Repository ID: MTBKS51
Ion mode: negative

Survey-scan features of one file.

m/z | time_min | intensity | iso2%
561.336 | 6.29 | 2.5e1 | -
183.014 | 6.31 | 1.5e1 | -
101.940 | 6.31 | 9.1e0 | -
102.951 | 6.33 | 3.1e1 | -
640.117 | 6.33 | 2.4e1 | -
114.940 | 6.34 | 1.3e1 | -
659.286 | 6.34 | 1.3e1 | -
494.109 | 6.34 | 1.1e1 | -
595.104 | 6.35 | 1.4e1 | -
262.852 | 6.35 | 8.1e0 | -
118.997 | 6.35 | 6.1e0 | -
439.045 | 6.36 | 1.4e1 | -
137.011 | 6.38 | 4.3e1 | -
179.107 | 6.38 | 3.2e1 | -
438.021 | 6.38 | 2.8e1 | -
100.936 | 6.38 | 2.5e1 | -
223.099 | 6.38 | 1.9e1 | -
561.322 | 6.38 | 1.6e1 | -
145.941 | 6.38 | 1.4e1 | -
235.919 | 6.38 | 6.1e0 | -
603.328 | 6.38 | 1.3e1 | -
133.014 | 6.38 | 8.1e0 | -
146.938 | 6.39 | 1.7e1 | -
494.109 | 6.40 | 1.1e1 | -
563.362 | 6.40 | 7.5e0 | -
112.986 | 6.42 | 1.0e1 | -
134.991 | 6.43 | 1.7e1 | -
519.316 | 6.46 | 2.7e1 | -
648.285 | 6.46 | 6.1e0 | -
117.932 | 6.47 | 1.9e1 | -
218.875 | 6.47 | 1.7e1 | -
127.945 | 6.47 | 6.1e0 | -
625.196 | 6.48 | 5.4e0 | -
263.867 | 6.48 | 5.1e0 | -
623.195 | 6.49 | 6.5e1 | -
117.928 | 6.49 | 1.5e1 | -
173.877 | 6.49 | 1.5e1 | -
657.101 | 6.49 | 8.1e0 | -
761.323 | 6.49 | 6.1e0 | -
178.980 | 6.49 | 1.3e1 | -
114.936 | 6.49 | 7.1e0 | -
165.904 | 6.49 | 6.6e0 | -
190.928 | 6.50 | 1.1e1 | -
145.933 | 6.55 | 2.0e1 | -
118.928 | 6.55 | 8.1e0 | -
100.935 | 6.55 | 2.3e1 | -
190.873 | 6.55 | 7.1e0 | -
471.191 | 6.56 | 3.4e1 | -
174.880 | 6.56 | 1.1e1 | -
746.254 | 6.56 | 6.1e0 | -
173.874 | 6.57 | 1.8e1 | -
101.944 | 6.57 | 1.3e1 | -
449.209 | 6.57 | 5.1e0 | -
605.337 | 6.58 | 1.9e1 | -
603.328 | 6.59 | 3.2e1 | -
171.938 | 6.59 | 5.1e0 | -
561.329 | 6.60 | 1.8e1 | -
134.993 | 6.60 | 1.6e1 | -
117.932 | 6.60 | 1.5e1 | -
444.124 | 6.60 | 6.5e0 | -
179.110 | 6.60 | 5.1e0 | -
262.863 | 6.60 | 1.0e1 | -
103.921 | 6.61 | 2.0e1 | -
144.925 | 6.62 | 1.7e1 | -
371.116 | 6.62 | 1.6e1 | -
134.894 | 6.63 | 7.1e0 | -
125.928 | 6.64 | 8.1e0 | -
127.950 | 6.65 | 6.1e0 | -
543.320 | 6.66 | 1.2e1 | -
517.301 | 6.66 | 8.1e0 | -
165.903 | 6.66 | 5.1e0 | -
651.333 | 6.66 | 5.1e0 | -
115.922 | 6.67 | 3.1e1 | -
206.976 | 6.67 | 2.9e1 | -
169.879 | 6.67 | 8.1e0 | -
645.248 | 6.68 | 3.7e1 | -
649.247 | 6.68 | 7.1e0 | -
272.787 | 6.68 | 6.1e0 | -
602.288 | 6.69 | 1.7e1 | -
492.092 | 6.69 | 1.3e1 | -
492.109 | 6.71 | 1.2e1 | -
583.267 | 6.71 | 1.1e1 | -
102.950 | 6.71 | 4.2e1 | -
601.269 | 6.71 | 2.5e1 | -
146.936 | 6.71 | 1.3e1 | -
677.126 | 6.71 | 9.1e0 | -
506.118 | 6.72 | 3.3e1 | -
101.947 | 6.72 | 7.0e0 | -
105.937 | 6.73 | 5.1e0 | -
115.919 | 6.74 | 2.9e1 | -
534.068 | 6.74 | 1.7e1 | -
178.978 | 6.74 | 1.2e1 | -
171.873 | 6.74 | 7.8e0 | -
508.118 | 6.75 | 8.2e0 | -
162.987 | 6.76 | 2.1e1 | -
171.931 | 6.76 | 6.1e0 | -
561.318 | 6.77 | 1.2e1 | -
745.218 | 6.77 | 9.1e0 | -
103.925 | 6.77 | 2.0e1 | -
187.851 | 6.77 | 6.1e0 | -
575.311 | 6.77 | 5.1e0 | -
118.994 | 6.79 | 1.7e1 | -
206.920 | 6.79 | 7.1e0 | -
129.935 | 6.80 | 6.1e0 | -
178.984 | 6.81 | 1.5e1 | -
125.935 | 6.84 | 8.1e0 | -
492.096 | 6.87 | 1.3e1 | -
114.935 | 6.87 | 9.1e0 | -
206.976 | 6.88 | 2.6e1 | -
190.930 | 6.88 | 1.2e1 | -
118.936 | 6.88 | 1.1e1 | -
145.935 | 6.89 | 2.2e1 | -
134.988 | 6.89 | 1.5e1 | -
146.941 | 6.91 | 2.2e1 | -
128.931 | 6.91 | 5.1e0 | -
115.924 | 6.92 | 3.2e1 | -
114.942 | 6.93 | 1.0e1 | -
169.881 | 6.93 | 5.1e0 | -
172.884 | 6.94 | 7.4e0 | -
100.934 | 6.95 | 2.5e1 | -
125.932 | 6.95 | 8.1e0 | -
155.863 | 6.96 | 5.1e0 | -
144.882 | 6.97 | 5.1e0 | -
103.923 | 6.98 | 2.0e1 | -
173.870 | 6.98 | 1.4e1 | -
174.884 | 6.99 | 1.1e1 | -
103.918 | 7.00 | 1.2e1 | -
144.924 | 7.01 | 1.6e1 | -
146.942 | 7.02 | 1.6e1 | -
118.995 | 7.02 | 9.1e0 | -
519.298 | 7.04 | 6.1e0 | -
178.981 | 7.08 | 1.6e1 | -
206.973 | 7.10 | 2.8e1 | -
173.873 | 7.10 | 1.3e1 | -
125.932 | 7.10 | 1.1e1 | -
229.023 | 7.10 | 5.1e0 | -
118.995 | 7.11 | 1.0e1 | -
125.878 | 7.11 | 6.1e0 | -
119.918 | 7.12 | 5.1e0 | -
134.988 | 7.13 | 1.5e1 | -
146.941 | 7.15 | 2.2e1 | -
135.906 | 7.16 | 1.0e1 | -
180.975 | 7.20 | 6.1e0 | -
469.766 | 7.20 | 6.1e0 | -
134.897 | 7.20 | 5.1e0 | -
137.011 | 7.20 | 4.5e1 | -
102.950 | 7.20 | 3.7e1 | -
162.989 | 7.20 | 1.5e1 | -
118.930 | 7.21 | 8.1e0 | -
100.932 | 7.22 | 2.1e1 | -
145.933 | 7.23 | 2.1e1 | -
173.877 | 7.23 | 1.7e1 | -
144.921 | 7.26 | 1.6e1 | -
492.103 | 7.26 | 6.1e0 | -
206.976 | 7.27 | 3.4e1 | -
101.959 | 7.27 | 7.4e0 | -
190.931 | 7.28 | 1.3e1 | -
134.987 | 7.30 | 1.4e1 | -
174.873 | 7.30 | 1.2e1 | -
101.933 | 7.30 | 1.0e1 | -
270.869 | 7.30 | 5.1e0 | -
134.991 | 7.31 | 1.3e1 | -
165.907 | 7.31 | 1.1e1 | -
135.900 | 7.31 | 6.1e0 | -
102.952 | 7.31 | 3.2e1 | -
146.880 | 7.33 | 7.0e0 | -
218.869 | 7.34 | 1.3e1 | -
173.874 | 7.35 | 1.6e1 | -
114.934 | 7.35 | 8.8e0 | -
173.932 | 7.35 | 5.1e0 | -
104.928 | 7.35 | 5.1e0 | -
190.927 | 7.36 | 1.1e1 | -
146.940 | 7.37 | 2.1e1 | -
262.860 | 7.37 | 1.4e1 | -
112.986 | 7.37 | 1.0e1 | -
476.100 | 7.38 | 1.3e1 | -
101.940 | 7.38 | 9.3e0 | -
162.900 | 7.38 | 6.1e0 | -
115.922 | 7.39 | 4.3e1 | -
162.985 | 7.39 | 1.3e1 | -
129.932 | 7.39 | 7.1e0 | -
147.899 | 7.40 | 1.0e1 | -
123.903 | 7.40 | 7.1e0 | -
117.931 | 7.41 | 2.2e1 | -
114.937 | 7.41 | 1.5e1 | -
118.939 | 7.41 | 1.0e1 | -
492.091 | 7.41 | 6.1e0 | -
127.935 | 7.42 | 8.1e0 | -
187.846 | 7.42 | 8.0e0 | -
135.902 | 7.42 | 6.7e0 | -
235.932 | 7.43 | 1.2e1 | -
242.176 | 7.45 | 4.0e1 | -
103.922 | 7.45 | 1.4e1 | -
217.859 | 7.45 | 9.1e0 | -
190.932 | 7.46 | 1.1e1 | -
145.931 | 7.48 | 2.3e1 | -
180.974 | 7.48 | 6.1e0 | -
587.347 | 7.48 | 5.1e0 | -
162.984 | 7.51 | 1.7e1 | -
115.924 | 7.52 | 3.2e1 | -
